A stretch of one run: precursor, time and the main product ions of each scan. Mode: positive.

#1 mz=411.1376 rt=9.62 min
strong (>30%): 338.120
medium (5-30%): 69.071 198.128 246.094 256.133 320.110 339.123 348.091 411.139
weak (<5%): 207.114 269.109 338.157

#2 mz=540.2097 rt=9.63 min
strong (>30%): 189.087 324.134
medium (5-30%): 70.066 325.137 352.129
weak (<5%): 155.813 399.707

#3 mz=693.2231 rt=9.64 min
strong (>30%): 283.107 287.140 325.118
medium (5-30%): 89.060 255.112 281.128 284.110 611.247
weak (<5%): 133.086 297.123

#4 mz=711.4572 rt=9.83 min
strong (>30%): 337.252 412.284 430.295
medium (5-30%): 76.040 158.081 209.132 227.143 319.241 413.288 431.296 448.306 466.316 488.285 489.289
weak (<5%): 213.164 227.179 228.140 320.245 338.255

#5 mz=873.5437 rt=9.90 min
strong (>30%): 408.235
medium (5-30%): 408.188 488.295

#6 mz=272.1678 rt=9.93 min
strong (>30%): 208.170 231.112 256.133
medium (5-30%): 69.071 165.127 212.107 214.087 225.139 226.122 232.116 254.117 272.168
weak (<5%): 81.070 85.053 95.086 137.133 209.173 253.134

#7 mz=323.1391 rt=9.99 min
strong (>30%): 224.092 306.160
medium (5-30%): 69.070 165.054 282.022 282.150 306.128 323.141
weak (<5%): 81.071 206.081

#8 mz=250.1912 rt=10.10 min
strong (>30%): 128.045 188.107 189.110 214.086 250.191
medium (5-30%): 59.050 84.056 110.035 182.050 206.117 209.129 210.149 215.090 218.081
weak (<5%): 210.102 232.096

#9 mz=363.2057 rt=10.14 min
strong (>30%): 242.117
medium (5-30%): 212.107 214.122 216.138 228.102 243.121 244.133 304.093 321.124
weak (<5%): 69.071 200.107

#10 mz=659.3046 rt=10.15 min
strong (>30%): 341.147
medium (5-30%): 180.027 188.107 281.126 342.150
weak (<5%): 231.149 253.131

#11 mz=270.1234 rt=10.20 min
strong (>30%): 225.138 242.129 270.123
medium (5-30%): 213.102 243.131 251.164 252.167 253.134
weak (<5%): 229.133 230.117

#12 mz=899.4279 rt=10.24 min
strong (>30%): 189.033 402.148
medium (5-30%): 171.022 214.123 217.028 306.088 334.085 346.085 374.155 462.266 480.275
weak (<5%): 522.074 527.734 631.373

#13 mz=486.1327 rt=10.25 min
strong (>30%): 241.043 400.060
medium (5-30%): 69.071 80.913 98.041 239.028 310.065 466.506

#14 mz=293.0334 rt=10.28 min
strong (>30%): 234.070 251.073
medium (5-30%): 219.047 220.051 221.026 235.074 236.050 248.110 252.077 276.031 293.033
weak (<5%): 253.070 278.009

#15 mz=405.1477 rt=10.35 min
strong (>30%): 212.107
medium (5-30%): 144.065 191.029 245.050 283.144 342.204
weak (<5%): 242.117

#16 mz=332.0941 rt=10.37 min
strong (>30%): 242.081 243.084 244.086
medium (5-30%): 90.018 332.095
weak (<5%): 245.091

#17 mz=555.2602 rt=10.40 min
strong (>30%): 555.260
medium (5-30%): 343.130
weak (<5%): 86.863 283.107 288.130 410.353 490.369 495.241

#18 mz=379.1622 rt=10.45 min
strong (>30%): 337.152 338.155 379.163
medium (5-30%): 265.132

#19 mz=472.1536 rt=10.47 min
strong (>30%): 241.043 386.080
medium (5-30%): 69.071 215.028 239.028 267.022 285.032 340.074 387.085
weak (<5%): 368.070

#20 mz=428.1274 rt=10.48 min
strong (>30%): 241.043 342.054
medium (5-30%): 69.071 239.027 267.022 285.033 296.049 343.057
weak (<5%): 242.047

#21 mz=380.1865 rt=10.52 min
strong (>30%): 380.187
medium (5-30%): 158.024 337.151 338.156 339.161
weak (<5%): 69.070 76.101 83.943 91.977 108.042 133.093

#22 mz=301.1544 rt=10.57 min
strong (>30%): 69.071 214.086 214.122 242.117 274.107 284.128 301.157
medium (5-30%): 120.081 130.065 152.116 159.092 174.055 186.056 187.087 188.071 198.128 212.107 214.049 215.081 215.119 233.092 243.123 245.093 255.150 256.133 258.113 260.128 261.124

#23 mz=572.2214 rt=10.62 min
strong (>30%): 242.081 494.207 572.221
medium (5-30%): 241.133 243.084 253.133 271.125 287.138 331.146 466.214 495.209 512.219 513.223
weak (<5%): 198.091 269.129

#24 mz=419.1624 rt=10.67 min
strong (>30%): 119.049 242.117
medium (5-30%): 97.057 188.071 200.107 214.122 243.121

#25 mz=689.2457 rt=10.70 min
strong (>30%): 132.011 249.069 277.064 345.126
medium (5-30%): 69.071 278.067 289.064 317.132 346.129
weak (<5%): 118.066 160.007

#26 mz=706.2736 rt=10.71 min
strong (>30%): 242.117 277.064 345.126
medium (5-30%): 69.070 132.011 243.121 249.069 289.063 346.129

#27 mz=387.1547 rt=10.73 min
strong (>30%): 212.107
medium (5-30%): 69.071 132.012 213.110 249.069 277.064 278.067 289.064 345.126

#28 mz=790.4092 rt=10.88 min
strong (>30%): 325.253 371.259 446.289
medium (5-30%): 65.001 97.060 118.981 147.117 277.063 345.127 353.250
weak (<5%): 163.015

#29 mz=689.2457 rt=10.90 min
strong (>30%): 132.011 249.069 277.064 345.126
medium (5-30%): 69.071 278.066 289.064 317.131 346.129
weak (<5%): 118.065 160.006

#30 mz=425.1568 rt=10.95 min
strong (>30%): 212.107 371.257 425.156
medium (5-30%): 69.071 212.086 241.043 258.113 322.155 353.246 354.250 355.264 356.069 372.260 373.273 383.094
weak (<5%): 202.893 239.028 340.268 341.188 341.787 349.192 357.074

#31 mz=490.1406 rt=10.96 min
strong (>30%): 349.097 393.087 490.141
medium (5-30%): 138.052 446.149
weak (<5%): 212.107 231.094 331.087 337.023 350.101 369.183 394.092 407.263

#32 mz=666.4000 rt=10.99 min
strong (>30%): 212.107 258.112
medium (5-30%): 213.110 259.117
weak (<5%): 355.262

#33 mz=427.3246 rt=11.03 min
strong (>30%): 355.263 356.266 373.273
medium (5-30%): 245.154 337.252 374.277
weak (<5%): 213.164 319.242

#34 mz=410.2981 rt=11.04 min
strong (>30%): 226.122 346.092 355.263 356.266 369.108
medium (5-30%): 212.107 213.163 328.085 373.273
weak (<5%): 69.071 159.117 198.128 199.148 319.242 374.279

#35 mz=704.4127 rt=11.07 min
strong (>30%): 431.276
medium (5-30%): 264.099 432.280
weak (<5%): 472.304

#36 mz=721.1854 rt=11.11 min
strong (>30%): 312.120
medium (5-30%): 313.124 431.275 648.159 661.161 721.182
weak (<5%): 212.107 589.139

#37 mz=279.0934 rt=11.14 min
strong (>30%): 279.093
medium (5-30%): 69.071 70.959 149.023 219.056
weak (<5%): 188.107 215.756 216.135 220.179 231.979 237.184 246.150 254.254

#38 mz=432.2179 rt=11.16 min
strong (>30%): 300.156 355.264 368.219 432.218
medium (5-30%): 242.117 373.273
weak (<5%): 188.107 244.933 301.159 369.221 417.188

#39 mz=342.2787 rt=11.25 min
strong (>30%): 342.279
medium (5-30%): 199.108 257.037 302.076
weak (<5%): 62.982 69.071 95.016 97.114 128.102 142.032

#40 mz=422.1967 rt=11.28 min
strong (>30%): 212.107 422.202
medium (5-30%): 119.049 213.110 268.145 281.111 286.154 325.099 363.170 380.195 381.199
weak (<5%): 69.070 97.109 224.142 238.018 256.133 375.203

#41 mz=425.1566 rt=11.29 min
strong (>30%): 70.945 353.246 355.262 371.257
medium (5-30%): 110.028 141.169 207.065 212.107 230.117 238.951 372.262 373.273

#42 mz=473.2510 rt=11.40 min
strong (>30%): 473.250
medium (5-30%): 194.128 234.050 235.057 261.182
weak (<5%): 262.188

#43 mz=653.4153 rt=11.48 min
strong (>30%): 188.107 337.252 412.284 430.295
medium (5-30%): 76.040 189.110 206.118 213.163 319.242 355.264 431.298 448.305
weak (<5%): 158.081 337.098 356.267 413.287

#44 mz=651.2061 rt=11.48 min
strong (>30%): 337.097
medium (5-30%): 338.102 378.125

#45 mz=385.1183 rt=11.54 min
strong (>30%): 385.119
medium (5-30%): 259.075 344.195
weak (<5%): 135.937 188.107 204.848 230.794 300.100 383.105

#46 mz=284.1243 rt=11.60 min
strong (>30%): 216.138 244.133
medium (5-30%): 69.071 148.075 160.075 176.071 188.070 284.125

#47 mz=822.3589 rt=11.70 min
strong (>30%): 318.100 561.227
medium (5-30%): 300.090 336.113 341.116 359.128 562.229
weak (<5%): 561.315

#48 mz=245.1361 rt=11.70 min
strong (>30%): 69.071 148.075 216.138
medium (5-30%): 160.075 188.070 198.127 217.141 245.136
weak (<5%): 130.065 149.079

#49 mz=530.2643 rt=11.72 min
strong (>30%): 200.107 242.117 243.149 271.144 289.155
medium (5-30%): 70.918 198.128 226.123
weak (<5%): 200.054 290.159

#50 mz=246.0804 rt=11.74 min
strong (>30%): 188.107 217.141
medium (5-30%): 69.071 149.079 160.075 206.117 218.144 246.081
weak (<5%): 70.074 148.076 161.079 216.138

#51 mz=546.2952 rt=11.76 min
strong (>30%): 241.170 285.159
medium (5-30%): 211.135 212.143 213.138 286.163
weak (<5%): 198.128

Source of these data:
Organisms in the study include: Maribacter ulvicola strain DSM 15366, Algoriphagus sp. PR1, Zobellia uliginosa, Labrenzia sp. 011
Preparation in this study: Cultures in marine broth; SPE extraction eluted with 20, 50 and 100% methanol; analysed by high-resolution ESI LC-MS/MS.
Medium: marine broth
Extract: SPE with methanol steps (20, 50, 100%)
Project: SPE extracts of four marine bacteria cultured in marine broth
